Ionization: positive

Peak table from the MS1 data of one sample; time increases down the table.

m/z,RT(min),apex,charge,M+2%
140.997,14.07,4.8e1,-,-
614.506,14.07,1.7e1,-,-
115.968,14.08,2.8e1,-,-
245.230,14.09,2.9e1,-,-
101.075,14.09,2.0e1,-,-
284.921,14.10,2.1e1,-,-
143.963,14.10,6.0e1,-,-
145.957,14.10,3.0e1,-,-
158.966,14.10,2.1e1,-,-
142.991,14.10,1.8e1,-,-
443.339,14.10,1.5e1,-,-
245.883,14.11,2.1e1,-,-
141.984,14.12,4.2e1,-,-
261.225,14.14,6.3e1,-,-
600.427,14.14,3.2e1,-,-
235.168,14.14,3.0e1,-,-
209.153,14.14,2.1e1,-,-
599.407,14.15,4.2e1,-,-
332.150,14.15,4.1e1,-,-
435.082,14.15,3.7e1,-,-
109.100,14.15,2.3e1,-,-
243.213,14.16,3.0e1,-,-
309.103,14.16,3.1e1,-,-
195.141,14.16,2.2e1,-,-
109.103,14.16,2.2e1,-,-
715.299,14.16,2.0e1,-,-
139.992,14.17,6.6e1,-,-
123.119,14.17,1.7e1,-,-
422.390,14.17,1.5e1,-,-
658.511,14.18,2.2e1,-,-
113.965,14.19,1.5e1,-,-
1045.612,14.20,7.2e1,-,-
707.406,14.21,6.1e1,1,-
812.538,14.21,4.9e1,-,-
489.363,14.21,3.8e1,-,-
1097.149,14.21,3.7e1,-,-
274.087,14.21,1.8e1,-,-
241.891,14.21,1.8e1,-,-
1577.794,14.21,1.5e1,-,-
806.395,14.22,7.8e1,1,-
383.192,14.22,5.0e1,-,-
726.415,14.22,4.2e1,-,-
634.419,14.22,3.5e1,-,-
831.307,14.22,3.5e1,-,-
1450.401,14.22,3.1e1,1,-
716.462,14.22,2.1e1,-,-
526.430,14.22,1.9e1,-,-
382.702,14.22,1.5e1,-,-
764.392,14.23,6.4e1,-,-
765.385,14.23,5.6e1,1,-
768.399,14.23,5.0e1,-,-
867.317,14.23,5.0e1,1,-
513.403,14.23,4.7e1,-,-
425.290,14.23,3.4e1,-,-
798.535,14.23,3.3e1,-,-
735.900,14.23,2.5e1,-,-
1451.852,14.23,2.3e1,-,-
870.324,14.23,2.2e1,-,-
831.293,14.24,4.5e1,-,-
649.406,14.24,4.4e1,-,-
650.421,14.24,4.4e1,-,-
798.548,14.24,3.8e1,-,-
816.390,14.24,3.7e1,-,-
609.366,14.24,2.3e1,-,-
690.440,14.24,2.2e1,-,-
767.904,14.24,2.1e1,-,-
816.411,14.25,3.5e1,-,-
754.500,14.25,3.4e1,-,-
452.407,14.25,1.6e1,-,-
738.924,14.26,5.8e1,-,-
487.351,14.26,4.9e1,-,-
186.978,14.26,3.0e1,-,-
833.296,14.26,2.6e1,-,-
1421.922,14.27,2.1e1,-,-
507.365,14.27,2.0e1,-,-
662.418,14.27,2.0e1,-,-
1097.666,14.27,1.8e1,1,-
457.366,14.27,1.6e1,-,-
627.347,14.27,5.0e1,-,-
1443.904,14.27,5.0e1,-,-
867.328,14.27,3.5e1,-,-
651.416,14.27,3.3e1,-,-
261.223,14.27,2.6e1,-,-
514.398,14.27,2.3e1,-,-
1478.872,14.27,1.9e1,-,-
561.336,14.28,7.7e1,2,-
245.230,14.28,5.2e1,-,-
141.985,14.28,3.7e1,-,-
626.829,14.28,2.2e1,-,-
799.562,14.28,1.5e1,-,-
1250.646,14.28,1.5e1,-,-
551.430,14.29,7.5e1,-,-
871.316,14.29,1.7e1,-,-
625.331,14.30,5.5e1,-,-
317.211,14.30,4.9e1,-,-
598.406,14.30,3.9e1,-,-
565.403,14.30,3.9e1,-,-
269.181,14.30,3.6e1,-,-
417.245,14.30,3.2e1,-,-
254.088,14.30,3.0e1,-,-
167.108,14.30,2.6e1,-,-
1251.673,14.30,2.3e1,-,-
269.092,14.30,1.6e1,-,-
582.397,14.31,4.6e1,-,-
597.390,14.31,4.2e1,-,-
1193.743,14.31,3.1e1,-,-
654.419,14.31,2.0e1,-,-
101.509,14.31,1.6e1,-,-
395.248,14.31,1.5e1,-,-
619.411,14.32,3.6e1,-,-
631.398,14.32,2.8e1,-,-
411.213,14.32,2.7e1,-,-
140.997,14.32,4.3e1,-,-
564.557,14.32,1.4e1,-,-
317.216,14.33,2.9e1,-,-
639.137,14.34,1.8e1,-,-
184.989,14.35,7.3e1,-,-
143.961,14.35,6.4e1,-,-
142.992,14.35,1.5e1,-,-
223.994,14.36,3.0e1,-,-
138.976,14.36,1.5e1,-,-
243.886,14.37,5.0e1,-,-
110.017,14.37,1.9e1,-,-
480.458,14.37,1.8e1,-,-
542.187,14.37,1.8e1,-,-
141.979,14.38,5.3e1,-,-
139.991,14.38,7.5e1,-,-
482.403,14.38,1.6e1,-,-
115.966,14.39,2.8e1,-,-
241.886,14.39,2.2e1,-,-
113.965,14.39,1.9e1,-,-
449.257,14.40,3.7e1,-,-
290.616,14.40,3.3e1,-,-
511.230,14.40,2.8e1,-,-
578.199,14.40,2.7e1,-,-
100.014,14.43,2.0e1,-,-
641.122,14.43,1.6e1,-,-
399.307,14.43,1.5e1,-,-
483.278,14.43,5.5e1,-,-
144.986,14.43,1.5e1,-,-
685.135,14.44,2.4e1,-,-
1021.450,14.44,2.3e1,-,-
284.916,14.44,2.3e1,-,-
618.422,14.44,1.9e1,-,-
165.992,14.44,1.7e1,-,-
987.512,14.44,1.5e1,-,-
578.209,14.46,2.6e1,-,-
687.135,14.46,2.3e1,-,-
245.878,14.46,2.1e1,-,-
492.464,14.46,1.6e1,-,-
270.602,14.47,3.6e1,-,-
115.965,14.47,2.7e1,-,-
417.254,14.47,2.1e1,-,-
110.020,14.47,2.1e1,-,-
511.729,14.47,1.8e1,-,-
182.964,14.48,3.4e1,-,-
484.283,14.48,2.3e1,-,-
337.275,14.48,2.0e1,-,-
596.605,14.48,1.8e1,-,-
542.180,14.49,2.6e1,-,-
291.611,14.49,2.0e1,-,-
594.605,14.49,1.8e1,-,-
520.481,14.49,1.7e1,-,-
452.396,14.49,1.6e1,-,-
367.195,14.49,3.9e1,-,-
352.323,14.49,3.5e1,-,-
186.984,14.50,3.0e1,-,-
271.595,14.50,2.9e1,-,-
511.219,14.50,2.8e1,-,-
965.546,14.51,6.1e1,-,-
552.561,14.51,1.9e1,-,-
521.224,14.51,1.8e1,-,-
578.200,14.52,3.4e1,-,-
245.881,14.52,2.6e1,-,-
503.219,14.52,1.5e1,-,-
538.198,14.52,1.5e1,-,-
184.988,14.53,6.6e1,-,-
186.980,14.53,3.9e1,-,-
223.990,14.53,3.3e1,-,-
269.101,14.53,2.4e1,-,-
145.954,14.53,2.2e1,-,-
291.606,14.53,2.0e1,-,-
648.658,14.53,1.5e1,-,-
101.073,14.54,2.8e1,-,-
511.721,14.54,2.2e1,-,-
576.560,14.54,1.5e1,-,-
449.259,14.55,4.9e1,-,-
241.891,14.55,2.6e1,-,-
511.230,14.56,4.8e1,-,-
763.457,14.56,2.7e1,-,-
687.135,14.56,2.5e1,-,-
100.011,14.56,1.8e1,-,-
467.268,14.57,4.7e1,-,-
758.506,14.57,2.4e1,-,-
947.532,14.57,2.1e1,-,-
484.288,14.57,2.1e1,-,-
615.416,14.58,2.3e1,-,-
526.551,14.58,1.6e1,-,-
548.531,14.59,1.9e1,-,-
622.631,14.59,1.6e1,-,-
